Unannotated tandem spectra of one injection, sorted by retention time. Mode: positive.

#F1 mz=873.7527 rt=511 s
184.0729|186;815.6985|1000;873.7495|103

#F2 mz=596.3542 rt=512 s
165.0916|1000;339.2906|82;339.3133|61;402.2051|66;429.3780|179;580.5542|119;596.3553|962

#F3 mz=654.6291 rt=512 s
264.2697|370;268.2594|41;282.2785|193;339.2862|69;354.3703|112;355.2867|331;381.2998|500;383.3019|135;383.3241|108;409.3326|304;411.3570|51;493.4203|56;495.4436|126;521.4407|43;549.4932|587;581.2435|121;618.6203|94;618.6525|62;636.6304|1000;636.6699|47;637.3091|154

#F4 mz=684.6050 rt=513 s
59.0608|169;88.0778|971;149.1278|102;280.2767|175;355.0658|118;368.3898|40;384.3861|164;429.0808|130;467.3614|91;648.6132|107;648.6397|266;666.6360|1000;666.6600|54

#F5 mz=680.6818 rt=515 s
59.0632|847;263.2380|71;313.2768|44;381.2990|75;383.3153|769;407.3155|919;409.3315|90;435.3488|115;495.2678|98;547.4709|82;551.3294|92;575.5027|1000;604.6004|188;607.3895|149;622.4644|52;622.6144|49;663.4524|476;663.5500|54;678.4699|42

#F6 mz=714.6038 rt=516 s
95.0857|47;123.1147|40;137.1345|45;147.1211|49;161.1306|91;341.3080|148;369.3503|1000;369.3773|131;413.2986|49;547.0291|56;645.5474|102;646.5327|46;679.5890|160;679.6013|157;697.5767|143;697.6003|156;697.6368|289;714.5969|698

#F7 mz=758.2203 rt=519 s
147.0658|13;184.0735|123;207.0337|11;221.0853|31;281.0522|143;295.1040|8;299.0605|23;326.9656|17;341.0167|59;355.0688|51;359.0322|12;400.9843|6;415.0391|55;429.0897|82;445.1081|7;489.0605|6;503.1081|116;758.2198|1000

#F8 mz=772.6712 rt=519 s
184.0719|451;267.2751|61;341.3033|1000;359.3171|189;397.3298|947;453.3656|147;471.3724|193;607.5671|223;607.5956|66;668.6041|110;712.4991|114;737.6268|717;737.6793|72;755.6283|312;755.6567|114

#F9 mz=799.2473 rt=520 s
59.0629|85;184.0739|52;217.0183|630;411.0467|1000;587.0638|63;605.0739|345;799.2449|882

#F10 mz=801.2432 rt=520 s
59.0627|94;184.0739|648;195.0359|57;217.0181|44;411.0473|52;412.0486|47;413.0548|55;607.0820|29;799.1615|28;801.2466|1000

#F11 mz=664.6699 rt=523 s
59.0627|133;265.2709|10;266.2825|9;278.2817|25;279.2913|23;280.2939|11;297.2991|9;606.6064|13;606.6535|12;608.3981|11;628.6308|17;629.5513|12;646.6390|205;647.5370|38;662.5343|10;664.6672|1000

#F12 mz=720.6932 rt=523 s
59.0629|93;184.0729|23;296.2961|8;369.3532|9;579.5346|102;635.5168|10;635.5489|12;635.5649|8;644.6337|34;662.6352|6;702.6194|9;718.3549|11;718.3957|10;720.6968|1000

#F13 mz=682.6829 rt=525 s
59.0621|133;251.2576|15;264.2733|71;265.2709|24;282.2738|12;552.3216|17;553.3304|9;609.3752|14;609.3996|14;619.6110|207;624.6203|37;624.6486|21;636.6075|28;636.6553|23;637.6312|89;647.5691|19;664.6001|10;665.4617|60;680.4919|10;682.6766|1000

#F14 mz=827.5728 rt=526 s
124.9991|46;184.0732|1000;185.0772|42;195.0363|70;217.0180|580;633.5430|886;633.5657|169;647.6514|50;654.6019|48;655.6056|52;767.6276|47;767.6465|45;769.5862|122;769.6033|45;779.6079|61;798.1179|46;809.6838|60;809.7115|90;815.6902|242;816.6953|135;816.7177|114;817.6876|58;817.7387|89;824.9640|49;827.5699|814

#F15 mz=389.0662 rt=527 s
116.9681|276;195.0361|1000;371.0533|208;389.0660|74

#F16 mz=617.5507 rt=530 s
59.0628|135;342.3148|163;344.3179|164;369.3540|272;370.3516|1000;580.5318|128;581.5418|192;582.5437|984;582.5674|405;600.4887|87;617.5582|213

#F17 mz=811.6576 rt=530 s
184.0730|440;185.0756|22;628.5468|32;647.5605|182;648.5742|24;649.5621|33;649.5810|18;751.5374|25;752.5362|44;752.6057|19;807.5302|30;809.0200|30;811.6621|1000

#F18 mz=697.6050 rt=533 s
59.0619|96;293.2116|140;294.2109|110;311.2235|149;369.3523|682;370.3549|1000;582.5359|98;582.5578|156;679.5955|98;680.5726|273;697.5973|869

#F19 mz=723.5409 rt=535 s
323.2254|278;341.2346|62;379.2463|25;397.2625|23;607.4928|20;663.5226|388;706.5056|32;723.5418|1000

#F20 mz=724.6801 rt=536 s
83.0871|22;100.1124|427;323.2260|115;324.2282|90;341.2352|24;342.2396|19;380.2546|21;663.5151|25;664.5255|303;724.6788|1000

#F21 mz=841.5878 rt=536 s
184.0730|47;217.0174|500;647.5558|1000;841.5850|775

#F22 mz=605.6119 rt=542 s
217.0189|1000;218.0232|54;279.1138|75;293.2113|52;411.0456|737;412.0556|134

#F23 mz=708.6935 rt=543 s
59.0631|133;409.3334|54;411.3484|111;435.3466|154;437.3621|52;463.3745|26;521.4559|24;549.4866|306;575.5050|89;603.5344|38;632.6328|36;648.5562|13;650.6479|16;691.5932|17;708.6958|1000

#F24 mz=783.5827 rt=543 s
184.0735|140;323.2251|105;663.5224|277;723.5399|1000;724.5453|77

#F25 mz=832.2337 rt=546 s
184.0739|23;221.0837|38;267.0004|14;281.0518|63;295.1037|8;299.0641|10;341.0186|28;355.0699|203;400.9859|10;415.0357|28;429.0905|36;489.0574|10;503.1083|41;577.1274|20;599.5029|8;600.5049|19;647.5566|11;772.6063|8;832.2384|1000

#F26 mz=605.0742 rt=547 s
217.0178|1000;411.0483|926;605.0773|112

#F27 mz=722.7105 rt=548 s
59.0628|117;369.3506|16;423.3474|10;425.3618|42;449.3678|10;451.3748|7;463.3806|18;477.3939|12;479.4078|5;547.4686|11;561.4876|12;575.5006|27;589.5215|7;607.5673|19;646.6488|41;664.6476|5;664.6667|6;704.6954|7;705.5038|25;722.7117|1000

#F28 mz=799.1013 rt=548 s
217.0182|575;411.0471|1000;587.0689|44;605.0753|307;799.1040|197

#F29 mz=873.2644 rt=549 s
59.0623|70;184.0748|46;185.0727|8;195.0350|42;574.4889|6;575.5038|19;576.5135|11;590.5527|11;599.5131|19;613.4740|9;621.0109|6;756.5883|13;778.6257|13;788.4943|6;790.5961|13;791.5987|11;811.4596|6;811.4977|6;813.5787|46;814.5874|26;815.6039|10;815.6699|46;838.6859|27;856.5162|7;856.7443|24;870.4632|14;873.2686|1000

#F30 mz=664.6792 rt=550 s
264.2691|334;278.2841|110;282.2785|55;628.6395|104;646.6508|1000

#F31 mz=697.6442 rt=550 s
59.0619|161;161.1306|18;211.1397|9;264.2693|44;278.2980|7;300.2971|15;339.2841|18;341.2990|12;368.3847|12;369.3517|42;370.3574|107;398.3310|17;423.3444|13;424.3511|22;469.3672|14;495.4461|7;496.4502|14;578.5148|10;580.5326|37;581.5315|16;582.5492|105;634.6559|16;652.6581|130;662.6191|17;679.6871|31;680.5772|17;697.6355|1000

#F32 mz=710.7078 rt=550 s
59.0625|153;264.2658|21;369.3508|16;411.3466|121;437.3640|48;439.3805|119;465.3937|154;465.4181|15;467.4110|91;493.4293|265;521.4553|233;525.4697|12;549.4845|12;551.5061|33;623.6800|13;647.6735|21;652.6357|23;665.6650|67;693.6082|13;710.7103|1000

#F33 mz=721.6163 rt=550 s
59.0621|131;100.1188|24;268.2880|44;354.3684|13;397.2597|27;451.2134|140;580.5290|85;580.5568|24;604.6135|46;604.6444|66;622.6276|67;622.6571|237;661.5895|43;721.6201|1000

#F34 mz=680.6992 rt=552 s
59.0627|149;367.3299|41;367.3453|18;369.3514|102;370.3571|26;383.1608|16;413.2630|15;414.2665|22;439.1963|13;495.2644|66;551.3284|84;607.3833|88;622.6453|18;622.6811|19;645.5566|21;648.5392|13;648.5547|14;662.6723|22;663.4559|303;680.6998|1000

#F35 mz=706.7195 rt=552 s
59.0629|60;184.0730|51;367.3321|64;369.3510|1000;629.5337|63;647.5530|142;671.5762|283;706.7092|451

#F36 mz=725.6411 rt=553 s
59.0627|182;100.1142|15;542.4990|15;663.5310|15;665.5262|13;666.4886|18;725.6386|1000

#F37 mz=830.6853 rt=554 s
184.0731|112;185.0759|8;313.2766|5;519.4391|42;521.4535|124;545.4537|7;547.4727|44;571.4520|8;571.4763|6;573.4822|13;575.4936|21;585.4382|6;599.5043|41;601.5164|49;627.5433|6;795.6569|7;813.6555|48;830.6973|1000

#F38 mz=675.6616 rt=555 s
360.3527|315;640.6271|1000;675.6602|71

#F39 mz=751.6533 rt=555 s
59.0627|147;323.2327|7;351.2607|8;360.3516|31;495.3400|10;549.4609|7;640.6275|70;691.5536|32;751.6521|1000

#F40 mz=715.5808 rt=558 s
59.0628|237;360.3567|11;433.3289|12;459.3639|19;521.4601|10;571.4697|11;599.5044|14;640.6261|19;715.5869|1000

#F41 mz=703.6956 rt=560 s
184.0742|112;195.0353|6;343.2595|7;344.2677|12;360.3523|5;504.3104|8;640.6298|45;685.5644|7;703.6899|1000

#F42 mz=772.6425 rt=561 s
161.1329|31;473.3610|34;499.3752|187;501.3904|160;549.4868|757;772.6410|1000

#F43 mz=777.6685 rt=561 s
59.0626|108;549.4778|9;549.4960|5;571.4542|7;578.5289|7;641.6399|9;660.6646|19;678.6744|14;777.6669|1000

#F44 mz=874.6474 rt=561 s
217.0176|481;680.6188|1000;857.7289|55;874.6479|854

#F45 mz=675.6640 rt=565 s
360.3524|180;640.6266|1000;675.6617|63

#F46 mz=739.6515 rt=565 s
59.0623|119;360.3549|13;438.3662|7;439.3754|11;440.3718|10;441.3766|6;464.3788|7;465.3895|18;466.3843|7;467.4075|6;524.4515|7;552.4932|7;577.5034|5;578.5271|7;579.5227|26;580.5252|41;640.6298|23;680.6178|42;681.6273|18;737.3057|5;739.6542|1000

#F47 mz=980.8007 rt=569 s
59.0624|23;184.0740|31;785.5912|11;786.6000|212;786.6733|10;818.6216|9;837.6699|10;837.7143|11;860.5704|10;895.7001|42;895.7386|16;898.7668|19;920.5615|12;920.6563|14;920.7389|9;922.7589|17;945.7829|25;945.8116|12;963.7537|9;977.5250|11;977.6971|12;980.8048|1000

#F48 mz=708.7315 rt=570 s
59.0625|168;135.1181|34;161.1351|27;243.2080|40;277.2215|49;295.2309|138;367.3361|102;369.3542|661;393.3425|43;411.3532|37;593.5348|44;663.5844|56;673.5994|282;691.6349|29;708.7368|1000

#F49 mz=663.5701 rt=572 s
277.2144|116;295.2261|273;369.3510|1000;495.2651|46;551.3292|43;663.5638|783

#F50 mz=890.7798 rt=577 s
545.4523|21;571.4710|29;575.5020|52;577.5169|356;591.4960|469;593.5092|52;603.5336|117;617.5114|453;873.7498|181;890.7704|1000

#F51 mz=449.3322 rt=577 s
59.0637|656;195.0380|92;196.0473|123;197.0395|165;389.0246|232;449.3364|1000

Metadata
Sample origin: Homo sapiens
Clinical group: bipolar disorder (type I)
Method: positive mode QTOF
Material: fasted plasma
Project: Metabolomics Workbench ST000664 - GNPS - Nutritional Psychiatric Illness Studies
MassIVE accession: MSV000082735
